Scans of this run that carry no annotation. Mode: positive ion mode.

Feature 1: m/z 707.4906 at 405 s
184.0737 = 5029 / 185.0763 = 342 / 707.4893 = 10000

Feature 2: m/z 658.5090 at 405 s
133.0869 = 10000 / 134.0879 = 1819 / 161.1189 = 536 / 177.1132 = 5923 / 184.0751 = 3796 / 221.1389 = 1197 / 248.1261 = 536 / 283.1824 = 622 / 327.1968 = 575 / 371.2266 = 1071 / 415.2533 = 1268 / 459.2806 = 5503 / 460.2820 = 921 / 658.5035 = 630

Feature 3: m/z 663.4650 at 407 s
104.1072 = 399 / 184.0724 = 4656 / 255.1914 = 499 / 292.0996 = 530 / 663.4667 = 10000

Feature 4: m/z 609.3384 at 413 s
184.0757 = 765 / 317.1445 = 193 / 609.3401 = 10000

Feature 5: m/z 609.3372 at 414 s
99.0452 = 338 / 184.0755 = 1968 / 260.0993 = 377 / 307.2289 = 328 / 607.3154 = 759 / 609.3399 = 10000

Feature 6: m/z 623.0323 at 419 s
269.9351 = 502 / 289.9430 = 741 / 290.9275 = 416 / 329.9579 = 447 / 331.9539 = 1294 / 333.9491 = 423 / 351.9622 = 747 / 353.9552 = 454 / 373.9649 = 406 / 393.9704 = 1990 / 395.9670 = 471 / 413.9757 = 1308 / 415.9722 = 1171 / 455.9880 = 1749 / 457.9841 = 663 / 475.9950 = 2124 / 477.9907 = 3374 / 478.9883 = 402 / 540.0065 = 10000 / 541.0099 = 880 / 558.0163 = 2761 / 559.0235 = 443 / 623.0328 = 9592

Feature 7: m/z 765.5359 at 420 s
184.0754 = 4509 / 185.0759 = 823 / 222.1363 = 277 / 283.1770 = 352 / 478.3491 = 269 / 765.5352 = 10000

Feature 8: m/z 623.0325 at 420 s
269.9373 = 494 / 287.9483 = 539 / 289.9431 = 808 / 290.9284 = 542 / 329.9589 = 424 / 331.9536 = 992 / 351.9598 = 700 / 393.9719 = 2104 / 395.9658 = 488 / 413.9777 = 1287 / 415.9726 = 1479 / 455.9885 = 1722 / 457.9826 = 591 / 475.9935 = 2579 / 477.9892 = 3803 / 478.9868 = 474 / 540.0068 = 10000 / 541.0087 = 1335 / 558.0176 = 3509 / 559.0211 = 431 / 623.0320 = 9198

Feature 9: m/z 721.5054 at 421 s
184.0721 = 6025 / 185.0733 = 305 / 535.4089 = 339 / 721.5082 = 10000

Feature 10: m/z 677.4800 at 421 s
133.0862 = 114 / 174.0954 = 79 / 184.0732 = 1091 / 185.0786 = 91 / 507.3127 = 90 / 675.4647 = 105 / 677.4821 = 10000

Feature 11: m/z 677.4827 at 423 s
173.0885 = 76 / 184.0742 = 1032 / 387.1879 = 65 / 454.2209 = 76 / 677.4813 = 10000

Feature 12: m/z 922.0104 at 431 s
152.9774 = 184 / 184.0738 = 1367 / 245.9183 = 186 / 304.2611 = 260 / 677.9753 = 201 / 695.4557 = 169 / 790.0007 = 370 / 864.4244 = 174 / 922.0120 = 10000

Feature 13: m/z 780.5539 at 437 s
146.9828 = 2852 / 164.9886 = 851 / 184.0719 = 10000 / 185.0752 = 1793 / 206.0616 = 471 / 299.1938 = 626 / 333.2339 = 445 / 440.2257 = 548 / 467.2509 = 729 / 575.4978 = 1213 / 597.4841 = 1406 / 598.4904 = 620 / 622.0276 = 445 / 721.4712 = 1213 / 722.4975 = 735 / 780.5511 = 1219

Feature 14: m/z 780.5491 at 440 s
104.1098 = 561 / 146.9833 = 2529 / 184.0745 = 10000 / 185.0764 = 1521 / 575.5018 = 1423 / 597.4894 = 1661 / 598.4852 = 574 / 721.4769 = 994 / 780.5563 = 1194

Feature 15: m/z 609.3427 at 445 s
138.0928 = 261 / 184.0738 = 1293 / 204.0723 = 236 / 491.3904 = 299 / 609.3392 = 10000

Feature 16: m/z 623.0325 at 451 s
287.9473 = 516 / 289.9409 = 647 / 291.9386 = 488 / 331.9541 = 1221 / 333.9526 = 419 / 351.9606 = 847 / 353.9581 = 602 / 393.9716 = 2463 / 413.9768 = 1671 / 415.9736 = 1276 / 455.9861 = 1724 / 457.9830 = 607 / 475.9940 = 2298 / 477.9902 = 3570 / 478.9807 = 451 / 540.0068 = 10000 / 541.0098 = 1223 / 558.0165 = 3062 / 623.0329 = 9340

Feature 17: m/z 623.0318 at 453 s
269.9384 = 457 / 274.9322 = 412 / 289.9435 = 613 / 291.9389 = 442 / 331.9548 = 727 / 333.9520 = 446 / 351.9575 = 1027 / 373.9639 = 464 / 393.9699 = 2467 / 395.9673 = 440 / 413.9774 = 1586 / 415.9706 = 1318 / 455.9874 = 1567 / 457.9837 = 639 / 475.9931 = 2058 / 477.9898 = 3692 / 478.9860 = 522 / 540.0052 = 10000 / 541.0097 = 1194 / 558.0153 = 3047 / 559.0231 = 545 / 623.0309 = 9774

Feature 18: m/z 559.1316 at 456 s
151.1118 = 403 / 184.0726 = 462 / 223.0626 = 1429 / 224.0613 = 1370 / 225.0467 = 1989 / 226.0426 = 799 / 227.0399 = 1814 / 283.0308 = 432 / 285.0154 = 535 / 287.0058 = 811 / 295.1354 = 414 / 297.8954 = 468 / 299.0600 = 721 / 300.0704 = 462 / 301.0577 = 1543 / 302.0647 = 1117 / 304.0141 = 763 / 305.0148 = 679 / 355.0736 = 643 / 356.0712 = 715 / 357.0679 = 907 / 358.0705 = 907 / 359.0673 = 468 / 374.1038 = 493 / 375.0862 = 486 / 379.2993 = 493 / 559.1310 = 10000

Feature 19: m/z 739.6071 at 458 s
166.0632 = 416 / 184.0710 = 7036 / 185.1267 = 459 / 188.9419 = 422 / 203.1688 = 459 / 313.2695 = 428 / 378.3166 = 422 / 381.2987 = 10000 / 382.3004 = 1653 / 431.3235 = 465 / 601.5140 = 753 / 602.5133 = 875 / 737.5159 = 802

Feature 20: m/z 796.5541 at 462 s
161.1342 = 406 / 184.0735 = 10000 / 185.0720 = 1188 / 796.5507 = 1025

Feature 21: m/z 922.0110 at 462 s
125.0047 = 161 / 184.0718 = 1484 / 453.9529 = 153 / 525.9515 = 140 / 677.9843 = 184 / 754.5192 = 149 / 789.9808 = 352 / 922.0095 = 10000

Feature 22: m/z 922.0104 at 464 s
146.9849 = 155 / 184.0730 = 1420 / 185.0787 = 208 / 754.5296 = 161 / 781.5616 = 153 / 789.9849 = 369 / 922.0090 = 10000

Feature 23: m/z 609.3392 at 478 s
123.1144 = 262 / 184.0776 = 495 / 238.1176 = 240 / 253.2556 = 258 / 283.2599 = 643 / 311.2985 = 608 / 329.2379 = 364 / 607.4360 = 286 / 609.3392 = 10000

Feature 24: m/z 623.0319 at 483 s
269.9375 = 506 / 287.9482 = 472 / 289.9437 = 692 / 291.9393 = 404 / 329.9590 = 432 / 331.9527 = 892 / 349.9646 = 417 / 351.9598 = 668 / 353.9537 = 584 / 373.9650 = 423 / 393.9709 = 2091 / 413.9779 = 1642 / 415.9732 = 1458 / 455.9884 = 1815 / 457.9825 = 763 / 475.9930 = 2191 / 477.9889 = 3576 / 478.9839 = 415 / 540.0063 = 10000 / 541.0102 = 1350 / 558.0165 = 2917 / 623.0328 = 8555

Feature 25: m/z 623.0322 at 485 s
289.9425 = 606 / 291.9369 = 442 / 329.9585 = 560 / 331.9551 = 1209 / 351.9589 = 944 / 353.9557 = 627 / 373.9646 = 491 / 393.9720 = 2196 / 413.9770 = 1530 / 415.9720 = 1679 / 455.9860 = 1964 / 457.9818 = 599 / 475.9946 = 2191 / 477.9909 = 3803 / 540.0062 = 10000 / 541.0087 = 1367 / 558.0179 = 3168 / 602.0235 = 403 / 623.0329 = 9683

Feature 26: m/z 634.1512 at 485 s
135.1111 = 320 / 168.0590 = 386 / 184.0749 = 823 / 223.0620 = 611 / 224.0600 = 1213 / 225.0585 = 1246 / 226.0371 = 334 / 226.0616 = 329 / 227.0420 = 790 / 250.1917 = 386 / 257.1363 = 348 / 283.0494 = 663 / 283.2835 = 334 / 287.0073 = 583 / 299.0639 = 1067 / 300.0640 = 837 / 301.0600 = 404 / 302.0509 = 395 / 303.0678 = 367 / 356.0645 = 588 / 357.0659 = 921 / 358.0640 = 1086 / 359.0632 = 536 / 361.0234 = 926 / 362.0371 = 409 / 374.0962 = 691 / 376.0829 = 494 / 449.3131 = 404 / 631.4510 = 362 / 632.4918 = 315 / 634.1494 = 10000

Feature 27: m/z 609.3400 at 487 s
184.0758 = 1053 / 207.1064 = 377 / 225.0474 = 490 / 283.2629 = 645 / 359.2197 = 459 / 609.3427 = 10000

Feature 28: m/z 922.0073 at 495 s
164.9911 = 150 / 184.0699 = 1030 / 263.1711 = 226 / 278.1031 = 146 / 780.5281 = 178 / 922.0087 = 10000

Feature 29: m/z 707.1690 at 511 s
149.0462 = 236 / 167.0538 = 555 / 168.0587 = 305 / 169.0566 = 208 / 184.0730 = 4146 / 185.0744 = 188 / 223.0657 = 1857 / 224.0594 = 518 / 225.0584 = 869 / 226.0444 = 240 / 285.0092 = 757 / 286.0139 = 724 / 287.0062 = 326 / 288.0163 = 289 / 299.0603 = 1477 / 300.0592 = 814 / 301.0632 = 1333 / 302.0592 = 420 / 303.0211 = 354 / 304.0223 = 302 / 355.0696 = 1727 / 356.0716 = 1333 / 357.0682 = 1566 / 358.0648 = 724 / 359.0300 = 1170 / 360.0286 = 909 / 361.0283 = 1473 / 362.0276 = 497 / 372.1085 = 262 / 373.0983 = 475 / 374.0944 = 344 / 375.0779 = 535 / 430.0876 = 418 / 431.0807 = 562 / 447.1190 = 206 / 707.1677 = 10000

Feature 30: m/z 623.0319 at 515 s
269.9365 = 447 / 289.9432 = 713 / 331.9533 = 1176 / 351.9603 = 808 / 353.9555 = 589 / 373.9622 = 444 / 393.9701 = 2234 / 395.9673 = 444 / 413.9776 = 1205 / 415.9736 = 1273 / 455.9873 = 2092 / 457.9839 = 707 / 475.9937 = 2371 / 477.9910 = 3899 / 478.9865 = 440 / 540.0061 = 10000 / 541.0089 = 1227 / 558.0172 = 3541 / 623.0317 = 9239

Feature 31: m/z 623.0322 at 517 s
269.9363 = 450 / 287.9477 = 441 / 289.9449 = 686 / 291.9395 = 425 / 331.9548 = 891 / 333.9475 = 460 / 351.9594 = 716 / 353.9559 = 487 / 373.9645 = 466 / 393.9696 = 2000 / 395.9651 = 391 / 413.9761 = 1376 / 415.9733 = 1299 / 455.9876 = 2008 / 457.9841 = 561 / 475.9950 = 2281 / 477.9894 = 3832 / 478.9864 = 475 / 540.0067 = 9750 / 541.0097 = 1296 / 558.0161 = 3538 / 623.0329 = 10000

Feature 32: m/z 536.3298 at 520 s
123.0442 = 550 / 184.0751 = 718 / 253.0418 = 6812 / 256.2637 = 909 / 281.2924 = 1571 / 282.2795 = 10000 / 283.2805 = 1539 / 299.3015 = 1627 / 300.3096 = 869 / 309.1059 = 7192 / 310.1115 = 1467 / 311.1163 = 1332 / 363.7929 = 630 / 365.1674 = 5356 / 366.1660 = 933 / 421.2323 = 1356 / 432.2428 = 566

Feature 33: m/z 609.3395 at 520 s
118.0643 = 378 / 132.1073 = 433 / 165.0842 = 428 / 184.0709 = 433 / 223.0614 = 488 / 225.0449 = 347 / 283.2635 = 1132 / 294.1768 = 408 / 299.0588 = 483 / 305.1799 = 347 / 355.0683 = 851 / 609.3395 = 10000

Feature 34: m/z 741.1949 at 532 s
149.0433 = 598 / 167.0552 = 3950 / 184.0736 = 643 / 225.0426 = 1814 / 239.0954 = 3799 / 240.0995 = 712 / 281.0496 = 1139 / 285.0065 = 518 / 299.0624 = 10000 / 300.0616 = 2358 / 301.0603 = 1242 / 341.0194 = 547 / 344.9770 = 1146 / 345.9800 = 444 / 355.0707 = 977 / 359.0285 = 4353 / 360.0354 = 939 / 361.0258 = 790 / 415.0366 = 1399 / 416.0396 = 631 / 417.0339 = 455 / 429.0916 = 412

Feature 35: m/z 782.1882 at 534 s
146.9818 = 1229 / 184.0738 = 10000 / 185.0751 = 1367 / 225.0575 = 482 / 355.0675 = 606 / 358.0693 = 491 / 362.0287 = 435 / 782.1904 = 1265

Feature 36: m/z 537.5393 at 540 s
138.1404 = 407 / 145.0208 = 422 / 264.2695 = 1901 / 281.2958 = 969 / 282.2791 = 10000 / 283.2830 = 2617 / 284.3140 = 515 / 299.3118 = 1175

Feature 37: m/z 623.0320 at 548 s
289.9446 = 736 / 331.9541 = 1216 / 351.9599 = 812 / 352.9416 = 405 / 393.9710 = 2244 / 413.9761 = 1452 / 415.9714 = 1335 / 455.9865 = 2026 / 457.9818 = 682 / 475.9930 = 2056 / 477.9901 = 3717 / 540.0062 = 10000 / 541.0089 = 1134 / 558.0162 = 3395 / 623.0319 = 9991

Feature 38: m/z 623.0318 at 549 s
289.9430 = 461 / 331.9543 = 1310 / 351.9586 = 800 / 353.9537 = 473 / 393.9702 = 2062 / 413.9769 = 1163 / 415.9717 = 1216 / 455.9879 = 2048 / 457.9818 = 578 / 475.9935 = 1865 / 477.9892 = 3467 / 540.0060 = 10000 / 541.0084 = 915 / 558.0161 = 3091 / 559.0194 = 410 / 623.0315 = 9566

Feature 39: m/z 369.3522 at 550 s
95.0876 = 1674 / 105.0728 = 3071 / 107.0878 = 2350 / 109.1017 = 2028 / 119.0854 = 2274 / 121.1002 = 811 / 123.1150 = 811 / 133.1017 = 4414 / 135.1175 = 3640 / 136.1201 = 1337 / 137.1359 = 1156 / 145.1003 = 1081 / 147.1172 = 10000 / 149.1334 = 1277 / 159.1187 = 1974 / 161.1329 = 4106 / 163.1498 = 1074 / 165.1658 = 698 / 173.1275 = 1036 / 175.1485 = 4663 / 187.1487 = 2627 / 201.1601 = 2102 / 203.1852 = 2462 / 215.1790 = 2245 / 217.0582 = 676 / 217.1900 = 931 / 221.2263 = 908 / 231.2143 = 789 / 233.2234 = 1666 / 243.2093 = 946 / 245.2262 = 1051 / 247.2473 = 923 / 273.2647 = 1051 / 287.2725 = 1577 / 367.2061 = 728 / 369.3543 = 5254

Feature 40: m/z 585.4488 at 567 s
123.0916 = 422 / 177.1238 = 860 / 238.2222 = 383 / 252.2665 = 655 / 267.0675 = 477 / 279.2768 = 416 / 280.2707 = 865 / 281.2791 = 439 / 308.2947 = 505 / 309.3266 = 422 / 310.3117 = 1010 / 311.3242 = 477 / 333.1694 = 705 / 397.2990 = 383 / 497.2690 = 372 / 529.3777 = 544 / 558.0196 = 1576 / 583.4966 = 921 / 585.4529 = 10000

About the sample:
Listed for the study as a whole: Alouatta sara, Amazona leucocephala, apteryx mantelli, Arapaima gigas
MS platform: maXis
Sample: extract: methanol (100%); material: gall bladder; order: passeriformes; method: positive ESI, C18, maXis qTOF
Project: BileAcid - AnimalExtracts 88 positive
Tags: bile acid, animal extract
